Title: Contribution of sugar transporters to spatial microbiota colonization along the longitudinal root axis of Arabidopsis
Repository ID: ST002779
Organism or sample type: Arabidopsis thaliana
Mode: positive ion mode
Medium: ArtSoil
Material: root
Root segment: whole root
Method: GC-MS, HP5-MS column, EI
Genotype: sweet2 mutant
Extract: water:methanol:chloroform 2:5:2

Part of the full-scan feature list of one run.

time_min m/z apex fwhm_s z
21.40 220.0 3.1e3 2 -
21.40 203.0 2.9e3 2 -
21.41 257.0 2.8e3 3 -
21.47 145.1 8.0e3 2 -
21.47 206.1 5.4e3 2 -
21.47 251.0 3.4e3 2 -
21.47 210.0 2.6e3 4 -
21.47 285.0 2.5e3 2 1
21.47 505.1 2.5e4 2 1
21.47 415.0 2.4e4 2 1
21.47 401.0 2.1e4 2 1
21.47 327.0 1.9e4 2 1
21.47 265.0 1.4e4 2 1
21.47 325.0 1.3e4 2 -
21.47 279.1 1.2e4 2 -
21.47 205.0 1.2e4 2 -
21.47 339.0 9.1e3 2 -
21.47 399.0 8.7e3 2 -
21.47 131.0 8.4e3 3 -
21.47 461.0 7.0e3 2 1
21.47 280.1 6.6e3 2 -
21.47 326.0 4.8e3 2 -
21.47 353.1 4.6e3 2 -
21.47 459.0 4.5e3 2 1
21.47 535.0 4.4e3 2 1
21.47 340.0 3.7e3 2 -
21.47 414.1 2.9e3 2 -
21.47 385.0 2.9e3 2 -
21.47 473.0 2.8e3 2 1
21.47 443.1 2.8e3 2 -
21.47 323.0 2.7e3 2 -
21.47 87.0 2.6e3 3 -
21.47 477.0 2.5e3 2 1
21.47 235.0 2.5e3 2 -
21.47 475.0 7.5e3 2 1
21.47 489.1 6.7e3 2 1
21.47 577.2 6.0e3 2 1
21.47 413.1 5.0e3 2 -
21.47 400.0 4.2e3 2 -
21.47 249.0 3.5e3 3 -
21.47 579.2 3.0e3 1 1
21.47 487.1 2.9e3 2 -
21.47 491.1 2.7e3 2 1
21.61 297.1 5.3e3 2 1
21.61 137.0 4.0e3 2 -
21.61 159.0 2.5e3 2 -
21.61 357.1 4.5e3 2 1
21.61 239.0 4.3e3 2 1
21.62 189.0 4.2e3 3 -
21.62 259.1 5.4e3 2 -
21.62 197.0 1.5e4 2 1
21.62 135.0 9.3e3 2 1
21.62 233.1 3.7e3 2 1
21.62 169.0 3.3e3 3 -
21.62 130.0 3.2e3 4 -
21.62 143.0 3.1e3 3 -
21.63 129.0 1.4e4 3 -
21.63 218.1 1.2e4 3 -
21.63 103.0 8.3e3 3 -
21.63 289.1 7.3e3 2 1
21.63 219.1 5.1e3 3 -
21.63 265.0 4.0e3 3 -
21.63 231.0 3.5e3 3 -
21.63 293.1 3.4e3 2 -
21.63 232.0 2.6e3 3 -
21.63 291.1 2.6e3 2 -
21.63 216.0 2.6e3 2 -
21.63 320.1 2.5e3 2 -
21.63 157.0 2.5e3 3 -
21.63 318.1 9.7e3 2 -
21.63 433.2 7.8e3 2 1
21.63 305.1 7.6e3 2 1
21.63 230.1 5.5e3 2 -
21.63 243.1 3.2e3 3 -
21.63 319.1 5.3e3 3 -
21.63 343.1 3.4e3 2 -
21.68 297.0 2.5e3 2 -
21.73 97.1 2.6e3 1 -
21.83 221.1 7.3e3 2 -
21.84 295.1 3.6e3 2 1
21.95 103.0 2.3e4 2 1
21.95 143.0 4.9e3 2 -
21.95 155.0 4.2e3 2 -
21.95 233.1 3.4e3 2 -
21.95 115.0 3.3e3 5 -
21.95 220.1 3.2e3 2 -
21.95 116.0 3.2e3 4 -
21.95 161.0 3.1e3 2 -
21.95 223.0 2.6e3 2 -
21.95 291.1 2.5e3 2 -
21.95 271.1 2.5e4 2 1
21.95 243.1 2.5e4 2 1
21.95 450.2 1.9e4 1 1
21.95 309.1 1.1e4 2 1
21.95 319.1 1.0e4 2 1
21.95 331.1 1.0e4 2 1
21.95 131.0 1.0e4 2 -
21.95 117.0 9.9e3 2 1
21.95 232.1 8.2e3 2 -
21.95 245.1 7.8e3 2 1
21.95 229.1 7.7e3 2 -
21.95 189.0 7.1e3 2 -
21.95 231.1 6.6e3 2 -
21.95 157.0 6.2e3 2 -
21.95 293.1 6.1e3 2 -
21.95 235.0 5.7e3 2 -
21.95 203.1 5.4e3 2 -
21.95 294.1 5.4e3 2 -
21.95 236.1 4.9e3 2 -
21.95 257.1 3.7e3 2 -
21.95 101.0 3.4e3 3 -
21.95 89.0 3.4e3 2 -
21.95 252.1 3.3e3 2 -
21.95 241.1 3.2e3 2 -
21.95 251.0 3.1e3 2 -
21.95 237.0 3.1e3 2 -
21.95 132.0 2.8e3 2 -
21.95 259.1 2.8e3 2 1
21.95 145.0 2.7e3 2 -
21.95 234.0 2.5e3 2 -
21.95 295.1 2.6e3 2 -
21.99 129.1 1.7e4 2 -
21.99 230.1 1.2e4 2 -
21.99 305.1 1.1e4 2 -
21.99 433.2 1.1e4 2 1
21.99 318.1 1.0e4 2 -
21.99 319.1 8.4e3 2 1
21.99 265.1 7.6e3 2 -
21.99 293.1 6.6e3 2 1
21.99 306.1 5.4e3 2 -
21.99 343.1 4.6e3 2 -
21.99 291.1 3.5e3 2 -
21.99 435.2 3.5e3 2 1
21.99 190.1 3.0e3 2 -
21.99 307.1 2.8e3 2 1
21.99 266.0 2.6e3 2 -
21.99 345.1 2.5e3 2 -
22.00 523.3 3.3e3 2 1
22.15 361.2 8.9e3 2 1
22.15 243.1 3.5e3 2 -
22.15 450.2 3.4e3 2 1
22.15 354.2 1.4e4 2 -
22.15 145.1 6.6e3 2 -
22.15 328.0 5.2e3 3 -
22.15 219.1 5.0e3 3 -
22.15 280.1 4.6e3 2 -
22.15 250.9 3.4e3 3 -
22.15 271.0 3.4e3 2 -
22.15 267.0 2.2e4 2 1
22.15 415.0 1.7e4 2 1
22.15 401.0 1.7e4 2 1
22.15 265.0 1.1e4 2 1
22.15 205.0 1.1e4 2 -
22.15 325.0 1.0e4 2 1
22.15 279.1 9.8e3 2 -
22.15 339.0 8.2e3 2 1
22.15 206.1 5.3e3 3 -
22.15 353.1 3.8e3 2 -
22.15 235.0 3.4e3 2 -
22.16 505.2 1.6e4 2 1
22.16 399.0 6.8e3 2 1
22.16 461.0 5.4e3 2 1
22.16 475.0 5.0e3 2 1
22.16 577.2 4.8e3 2 1
22.16 329.0 4.5e3 3 -
22.16 459.0 3.2e3 2 -
22.16 323.0 2.8e3 2 -
22.16 490.1 2.8e3 2 -
22.16 579.2 2.6e3 2 1
22.16 327.0 1.7e4 2 -
22.16 489.1 4.8e3 2 -
22.16 413.1 4.0e3 2 -
22.16 535.0 2.9e3 2 1
22.16 403.0 5.0e3 2 1
22.19 230.1 4.2e3 2 -
22.19 299.0 4.0e3 4 -
22.19 559.2 3.1e3 1 1
22.19 258.0 2.5e3 2 -
22.19 315.1 7.4e3 2 1
22.19 169.0 6.6e3 2 1
22.32 467.5 3.5e3 2 1
22.56 221.0 7.2e3 2 1
22.56 295.1 3.8e3 2 -
22.68 119.0 5.5e3 3 -
22.68 134.0 4.9e3 3 -
22.74 169.0 3.1e3 2 -
22.75 361.2 8.9e3 2 1
22.75 264.0 3.6e3 2 -
22.75 243.1 2.8e3 3 -
22.75 271.1 2.7e3 2 1
22.88 505.1 1.0e4 2 1
22.88 265.0 7.6e3 2 1
22.88 145.0 4.6e3 3 -
22.88 489.1 2.9e3 2 -
22.88 369.1 2.0e4 2 1
22.88 267.0 1.5e4 2 -
22.88 327.0 1.1e4 3 1
22.88 415.1 1.1e4 2 1
22.88 205.0 6.7e3 3 -
22.88 325.0 5.9e3 3 -
22.88 268.0 4.8e3 3 -
22.88 403.0 4.4e3 3 1
22.88 206.0 3.8e3 2 -
22.88 475.0 3.4e3 2 -
22.88 280.1 3.2e3 3 -
22.88 251.0 2.9e3 3 -
22.88 577.2 2.9e3 2 1
22.88 401.0 1.0e4 2 1
22.88 279.0 5.9e3 2 -
22.88 339.0 4.7e3 2 -
22.88 399.0 4.4e3 2 -
22.88 417.0 3.5e3 2 -
22.88 353.0 3.0e3 2 -
22.88 460.9 2.8e3 2 1
22.88 413.1 2.7e3 2 -
23.04 487.2 4.8e3 4 -
23.04 488.1 2.7e3 3 1
23.06 297.1 2.4e4 2 1
23.21 297.1 1.3e4 2 1
23.21 232.1 6.4e3 2 -
23.32 83.1 4.9e3 3 -
23.32 111.1 4.2e3 3 -
23.32 259.2 2.5e3 3 -
23.32 185.1 2.5e3 2 -
23.32 95.1 1.1e4 2 -
23.32 145.1 9.9e3 2 -
23.32 255.1 8.9e3 2 1
23.32 81.1 8.7e3 2 -
23.32 107.1 8.5e3 2 -
23.32 131.0 8.0e3 3 -
23.32 109.1 6.8e3 2 -
23.32 130.0 6.5e3 3 -
23.32 91.1 5.8e3 2 -
23.32 143.1 5.8e3 2 -
23.32 203.1 4.8e3 2 -
23.32 123.1 4.1e3 3 -
23.32 85.1 3.8e3 3 -
23.32 157.0 3.6e3 3 -
23.32 155.0 3.3e3 2 -
23.32 175.1 3.2e3 2 -
23.32 229.1 2.7e3 2 -
23.32 151.0 2.5e3 3 -
23.32 106.0 2.5e3 3 -
23.33 472.4 1.2e4 2 1
23.33 367.3 1.1e4 2 1
23.33 121.1 1.0e4 2 -
23.33 119.0 9.1e3 3 -
23.33 342.3 8.2e3 2 -
23.33 159.1 7.5e3 2 -
23.33 105.0 7.2e3 2 -
23.33 161.1 7.0e3 2 -
23.33 163.1 6.5e3 3 -
23.33 71.1 6.2e3 3 -
23.33 160.1 5.8e3 2 -
23.33 261.2 5.6e3 2 1
23.33 213.1 5.1e3 2 -
23.33 173.1 4.4e3 2 -
23.33 120.0 4.3e3 2 -
23.33 457.4 4.3e3 2 1
23.33 189.1 3.6e3 3 -
23.33 146.1 3.5e3 2 -
23.33 137.0 3.0e3 3 -
23.33 201.1 3.0e3 2 -
23.33 125.1 2.7e3 3 -
23.33 132.0 2.6e3 3 -
23.33 93.0 5.7e3 2 -
23.33 215.1 3.2e3 2 -
23.33 257.1 2.8e3 3 -
23.33 158.0 2.8e3 3 -
23.33 289.2 2.5e3 2 1
23.33 315.1 2.7e3 3 -
23.33 233.1 2.5e3 3 -
23.39 221.0 5.6e3 3 -
23.39 295.1 2.9e3 2 -
23.51 211.1 4.6e3 2 -
23.51 106.0 2.6e3 3 -
23.51 122.0 2.6e3 2 -
23.52 97.1 1.3e4 2 -
23.52 95.1 1.2e4 2 -
23.52 105.0 1.1e4 2 -
23.52 131.0 1.0e4 3 -
23.52 135.1 1.0e4 3 1
23.52 93.1 9.7e3 2 -
23.52 120.0 5.2e3 2 -
23.52 155.1 4.2e3 2 -
23.52 132.0 3.5e3 2 -
23.52 137.1 3.5e3 3 -
23.52 214.1 3.3e3 2 -
23.52 110.1 2.6e3 2 -
23.52 216.2 2.6e3 2 -
23.52 94.0 2.6e3 2 -
23.52 69.1 2.0e4 2 1
23.52 81.1 1.8e4 2 -
23.52 159.1 1.7e4 2 -
23.52 145.1 1.5e4 2 -
23.52 119.1 1.5e4 2 -
23.52 355.3 1.2e4 2 1
23.52 107.1 1.2e4 2 -
23.52 213.1 1.0e4 2 -
23.52 139.1 1.0e4 2 1
23.52 109.1 8.8e3 2 -
23.52 91.0 8.4e3 3 -
23.52 215.1 8.3e3 2 -
23.52 143.1 7.9e3 2 -
23.52 157.0 7.4e3 2 -
23.52 343.2 7.0e3 2 -
23.52 67.0 6.8e3 2 -
23.52 354.3 6.5e3 2 -
23.52 117.0 6.5e3 3 -
23.52 71.1 6.0e3 3 -
23.52 123.1 5.6e3 2 -
23.52 199.1 5.3e3 2 -
23.52 171.1 4.8e3 2 -
23.52 239.1 4.6e3 2 -
23.52 160.1 4.6e3 2 -
23.52 469.4 4.5e3 2 1
23.52 134.1 4.5e3 3 -
23.52 197.1 4.4e3 3 -
23.52 189.1 4.4e3 3 -
23.52 352.3 4.3e3 2 -
23.52 146.1 4.1e3 2 -
23.52 243.1 4.1e3 2 -
23.52 241.1 3.9e3 2 -
23.52 187.1 3.7e3 2 -
23.52 295.2 3.4e3 2 -
23.52 175.1 3.2e3 3 -
23.52 144.0 2.8e3 2 -
23.52 484.5 2.5e4 2 1
23.52 133.0 2.0e4 3 -
23.52 351.3 1.0e4 2 -
23.52 379.3 9.7e3 2 1
23.52 161.1 9.6e3 2 1
23.52 121.1 9.4e3 2 -
23.52 130.1 7.4e3 3 -
23.52 173.1 6.6e3 2 -
23.52 254.1 6.1e3 3 -
23.52 271.2 5.8e3 2 -
23.52 372.3 4.9e3 2 1
23.52 169.1 4.4e3 2 -
23.52 227.1 4.4e3 2 -
23.52 158.1 4.3e3 2 -
23.52 185.1 4.2e3 2 -
23.52 228.1 4.0e3 2 -
23.52 201.1 4.0e3 2 -
23.52 344.2 3.5e3 2 -
23.52 82.1 3.3e3 3 -
23.52 229.1 3.1e3 3 -
23.52 108.0 2.5e3 2 -
23.67 129.0 9.9e3 3 -
23.67 320.1 4.4e3 2 -
23.67 189.0 3.1e3 4 -
23.67 229.0 2.5e3 3 -
23.68 321.1 1.8e4 2 1
23.68 103.0 1.0e4 3 1
23.68 169.0 8.1e3 3 1
23.68 243.1 7.4e3 2 -
23.68 305.1 4.7e3 3 -
23.68 262.1 3.6e3 2 -
23.68 245.1 3.4e3 3 -
23.68 233.0 3.3e3 2 -
23.68 157.0 3.0e3 3 -
23.68 231.0 3.0e3 3 -
23.68 244.0 2.5e3 2 -
23.68 450.2 2.2e4 2 1
23.68 361.2 2.0e4 2 1
23.68 218.1 1.2e4 3 -
23.68 232.1 1.1e4 2 -
23.68 271.1 7.7e3 2 1
23.68 117.0 5.1e3 4 -
23.68 319.1 3.2e3 3 -
23.68 334.1 2.5e3 2 1
23.68 204.1 6.0e3 10 -
23.68 306.1 3.7e3 2 -
23.69 219.1 5.5e3 4 1
23.69 346.1 2.8e3 8 -
23.69 203.0 2.5e3 4 -
23.69 205.0 6.1e3 4 -
23.70 268.0 3.5e3 3 -
23.70 328.0 3.3e3 4 -
23.70 206.0 2.7e3 5 -
23.70 280.1 2.7e3 3 -
23.70 369.1 1.4e4 3 1
23.70 267.0 1.0e4 3 -
23.70 401.0 7.1e3 3 1
23.70 325.0 5.0e3 3 1
23.70 145.1 3.9e3 3 -
23.71 341.0 2.0e4 3 1
23.71 503.2 1.8e4 3 1
23.71 431.1 1.5e4 3 1
23.71 339.0 3.6e3 2 -
23.71 403.0 3.2e3 4 1
23.71 399.0 3.0e3 3 -
23.71 415.1 8.2e3 3 1
23.71 265.0 5.3e3 4 -
23.71 371.1 4.3e3 2 -
23.71 279.0 4.2e3 3 -
23.71 417.0 2.6e3 3 1
23.71 505.1 6.4e3 3 1
23.71 489.1 2.5e3 3 1
23.92 243.1 3.5e3 3 -
